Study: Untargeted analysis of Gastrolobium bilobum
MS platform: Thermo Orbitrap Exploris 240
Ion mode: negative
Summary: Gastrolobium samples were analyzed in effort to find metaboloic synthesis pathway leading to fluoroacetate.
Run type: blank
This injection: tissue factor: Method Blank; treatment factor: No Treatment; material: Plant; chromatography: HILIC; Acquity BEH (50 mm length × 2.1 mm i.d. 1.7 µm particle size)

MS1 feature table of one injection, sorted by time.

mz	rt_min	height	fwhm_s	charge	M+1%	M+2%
210.8842	3.15	3.8e4	2	-	-	-
168.8362	3.15	3.3e4	1	-	-	-
259.9186	3.15	3.3e4	3	-	-	-
228.9792	3.15	7.1e4	2	-	-	-
462.8052	3.15	4.9e4	1	-	-	-
129.9363	3.15	3.9e4	1	-	-	-
79.0176	3.15	2.7e4	1	-	-	-
227.0597	3.16	6.0e4	2	-	-	-
135.0425	3.16	3.6e4	2	-	-	-
112.9993	3.16	3.2e4	1	-	-	-
68.9960	3.16	1.3e5	3	-	-	-
182.9780	3.16	1.3e5	8	-	-	-
232.9446	3.16	2.9e4	1	-	-	-
306.9377	3.17	4.3e4	2	-	-	-
142.8967	3.17	3.9e4	4	-	-	-
310.8578	3.17	3.0e4	3	-	-	-
182.9990	3.17	1.4e5	2	-	-	-
158.9786	3.17	4.0e4	5	-	-	-
225.8973	3.18	3.4e4	2	-	-	-
264.8818	3.18	4.9e4	10	-	-	-
207.0509	3.18	2.7e4	1	-	-	-
194.9887	3.18	4.6e4	6	-	-	-
297.9848	3.18	3.1e4	2	-	-	-
100.9051	3.18	3.1e4	2	-	-	-
146.9623	3.19	3.9e4	3	-	-	-
158.8467	3.19	2.7e4	1	-	-	-
183.0024	3.19	4.7e4	1	-	-	-
182.9715	3.19	3.3e4	2	-	-	-
332.8694	3.20	4.3e4	6	-	-	-
417.8546	3.20	3.2e4	1	-	-	-
260.9161	3.20	3.4e4	2	-	-	-
325.1845	3.20	2.6e4	1	-	-	-
256.9205	3.20	3.8e4	1	-	-	-
160.0376	3.20	2.8e4	2	-	-	-
135.0425	3.21	3.1e4	1	-	-	-
262.9758	3.21	3.1e4	2	-	-	-
244.9855	3.21	8.8e4	20	-	-	-
114.9899	3.21	4.1e4	3	-	-	-
327.9064	3.22	3.9e4	2	-	-	-
254.9266	3.22	3.2e4	1	-	-	-
68.9960	3.22	1.3e5	4	-	-	-
462.8783	3.22	7.1e4	9	-	-	-
256.9208	3.22	2.9e4	1	-	-	-
190.8884	3.22	5.4e4	2	-	-	-
191.8552	3.22	2.7e4	2	-	-	-
234.7616	3.23	3.9e4	7	-	-	-
378.9185	3.23	6.3e4	5	-	-	-
362.8752	3.23	3.5e4	5	-	-	-
104.9538	3.23	3.3e4	1	-	-	-
227.0597	3.23	6.6e4	2	-	-	-
80.0016	3.23	3.4e4	2	-	-	-
396.8916	3.23	2.8e4	3	-	-	-
232.9444	3.23	3.4e4	2	-	-	-
174.0022	3.23	3.0e4	1	-	-	-
174.8650	3.23	3.0e4	2	-	-	-
225.8977	3.23	2.6e4	1	-	-	-
182.9995	3.24	1.1e5	5	-	-	-
227.0551	3.24	7.0e4	6	-	-	-
164.9570	3.24	5.3e4	6	-	-	-
324.9078	3.24	4.3e4	1	-	-	-
436.8785	3.24	3.9e4	5	-	-	-
254.9265	3.25	3.2e4	1	-	-	-
226.8012	3.25	5.3e4	6	-	-	-
226.9664	3.25	3.1e4	2	-	-	-
172.8303	3.25	2.9e4	1	-	-	-
395.8932	3.25	2.7e4	1	-	-	-
158.9786	3.25	4.4e4	5	-	-	-
161.8847	3.25	3.4e4	3	-	-	-
135.0425	3.25	3.1e4	2	-	-	-
462.8050	3.26	3.4e4	6	-	-	-
285.9083	3.26	3.2e4	1	-	-	-
190.8424	3.26	3.7e4	5	-	-	-
147.0187	3.26	2.6e4	3	-	-	-
474.8347	3.26	5.2e4	2	-	-	-
262.9761	3.26	3.6e4	9	-	-	-
184.9844	3.26	3.3e4	3	-	-	-
213.8799	3.26	2.8e4	2	-	-	-
265.8509	3.26	2.6e4	1	-	-	-
227.0611	3.27	5.2e4	2	-	-	-
142.8967	3.27	3.5e4	2	-	-	-
100.9050	3.27	2.9e4	2	-	-	-
324.9082	3.27	3.3e4	1	-	-	-
335.8910	3.27	4.0e4	7	-	-	-
349.8670	3.27	3.0e4	3	-	-	-
191.0198	3.27	4.8e4	11	-	-	-
172.8305	3.27	2.7e4	1	-	-	-
161.0456	3.28	2.6e4	1	-	-	-
203.0750	3.28	3.3e4	3	-	-	-
203.0739	3.28	3.1e4	5	-	-	-
342.8765	3.28	2.7e4	2	-	-	-
66.0098	3.28	8.0e4	1	-	-	-
411.8811	3.28	4.9e4	8	-	-	-
182.9775	3.28	9.1e4	1	-	-	-
327.9062	3.28	3.9e4	2	-	-	-
199.8868	3.29	4.1e4	5	-	-	-
386.8587	3.29	3.3e4	2	-	-	-
236.8305	3.29	3.0e4	2	-	-	-
530.8661	3.29	3.2e4	2	-	-	-
376.8126	3.29	2.6e4	2	-	-	-
184.9159	3.29	4.1e4	1	-	-	-
112.0153	3.29	3.5e4	2	-	-	-
79.0176	3.30	4.5e4	4	-	-	-
229.0090	3.30	4.5e4	3	-	-	-
264.9343	3.30	3.5e4	3	-	-	-
157.0118	3.30	4.0e4	3	-	-	-
121.0394	3.31	2.8e4	2	-	-	-
191.9463	3.31	2.7e4	1	-	-	-
540.8208	3.31	3.3e4	1	-	-	-
191.9317	3.31	2.7e4	2	-	-	-
84.9907	3.31	2.8e4	1	-	-	-
155.8742	3.31	9.2e4	11	-	-	-
158.9786	3.31	3.0e4	3	-	-	-
119.9469	3.32	9.1e4	2	-	-	-
474.8336	3.32	3.6e4	1	-	-	-
68.9959	3.32	1.0e5	2	-	-	-
232.9444	3.32	4.6e4	5	-	-	-
104.9538	3.32	4.6e4	1	-	-	-
273.0203	3.32	2.8e4	1	-	-	-
101.9809	3.32	5.5e4	23	-	-	-
135.0425	3.32	3.6e4	3	-	-	-
112.9907	3.32	3.0e4	1	-	-	-
157.8719	3.32	6.7e4	6	-	-	-
275.9061	3.33	5.4e4	10	-	-	-
374.9070	3.33	2.7e4	2	-	-	-
316.8746	3.33	8.6e4	11	-	-	-
479.8684	3.33	2.9e4	1	-	-	-
142.9818	3.34	3.1e4	6	-	-	-
183.0006	3.34	8.0e4	1	-	-	-
237.8712	3.34	4.1e4	13	-	-	-
170.9442	3.34	3.1e4	3	-	-	-
68.9959	3.34	1.2e5	3	-	-	-
91.0244	3.34	5.2e4	4	-	-	-
530.8659	3.34	3.7e4	1	-	-	-
297.1527	3.34	3.1e4	2	-	-	-
182.9775	3.34	8.8e4	1	-	-	-
96.9696	3.34	4.3e4	9	-	-	-
227.0528	3.34	4.1e4	1	-	-	-
148.9702	3.35	3.4e4	1	-	-	-
384.9355	3.35	7.6e4	7	-	-	-
159.8869	3.35	3.4e4	5	-	-	-
215.8767	3.35	3.3e4	1	-	-	-
264.9346	3.35	2.9e4	1	-	-	-
182.9775	3.35	7.4e4	1	-	-	-
386.8602	3.35	3.9e4	4	-	-	-
148.9189	3.35	3.1e4	1	-	-	-
212.9792	3.35	9.8e4	18	-	-	-
102.9568	3.36	1.2e5	17	-	-	-
343.8936	3.36	5.9e4	12	-	-	-
88.0040	3.36	3.6e4	2	-	-	-
163.9857	3.36	3.4e4	5	-	-	-
384.8618	3.36	7.0e4	1	-	-	-
306.9192	3.36	5.8e4	9	-	-	-
161.0456	3.36	4.9e4	5	-	-	-
162.8934	3.36	4.6e4	3	-	-	-
293.1763	3.36	2.7e4	6	-	-	-
84.9907	3.36	3.9e4	2	-	-	-
147.0186	3.36	3.1e4	1	-	-	-
177.0920	3.36	2.8e4	1	-	-	-
121.0394	3.36	2.6e4	1	-	-	-
265.9506	3.36	5.5e4	9	-	-	-
162.9868	3.36	3.1e4	5	-	-	-
187.8888	3.36	3.1e4	1	-	-	-
221.9030	3.36	2.7e4	4	-	-	-
363.9729	3.37	3.0e4	1	-	-	-
168.9894	3.37	5.7e4	11	-	-	-
474.8346	3.37	3.2e4	1	-	-	-
316.9480	3.37	1.6e5	15	-	-	-
128.9596	3.37	5.0e4	2	-	-	-
121.9441	3.37	4.3e4	2	-	-	-
135.0425	3.37	4.3e4	2	-	-	-
238.8701	3.37	4.1e4	13	-	-	-
285.9086	3.37	2.7e4	3	-	-	-
68.0016	3.37	1.2e5	1	-	-	-
182.9774	3.37	6.2e4	2	-	-	-
300.9199	3.37	2.8e4	2	-	-	-
148.9702	3.37	2.7e4	1	-	-	-
215.8687	3.38	2.6e4	1	-	-	-
144.9918	3.38	3.6e4	16	-	-	-
264.9345	3.38	3.5e4	2	-	-	-
294.9824	3.38	2.8e4	2	-	-	-
203.0738	3.38	2.6e4	4	-	-	-
163.9857	3.38	3.2e4	4	-	-	-
172.9579	3.38	2.9e4	2	-	-	-
192.9002	3.38	2.8e4	2	-	-	-
344.9791	3.38	5.8e4	10	-	-	-
168.8363	3.38	4.9e4	6	-	-	-
194.9886	3.38	4.0e4	3	-	-	-
112.9993	3.39	3.9e4	5	-	-	-
184.9844	3.39	3.2e4	5	-	-	-
108.9356	3.39	2.7e4	1	-	-	-
114.9899	3.39	2.6e4	2	-	-	-
234.8721	3.39	4.8e4	7	-	-	-
172.8306	3.39	4.7e4	5	-	-	-
144.9198	3.39	3.0e4	1	-	-	-
247.9600	3.40	1.1e5	11	-	-	-
144.9774	3.40	3.4e4	1	-	-	-
182.9780	3.40	5.8e4	6	-	-	-
174.8871	3.40	2.9e4	1	-	-	-
178.9036	3.40	2.6e4	1	-	-	-
57.9757	3.40	5.4e4	5	-	-	-
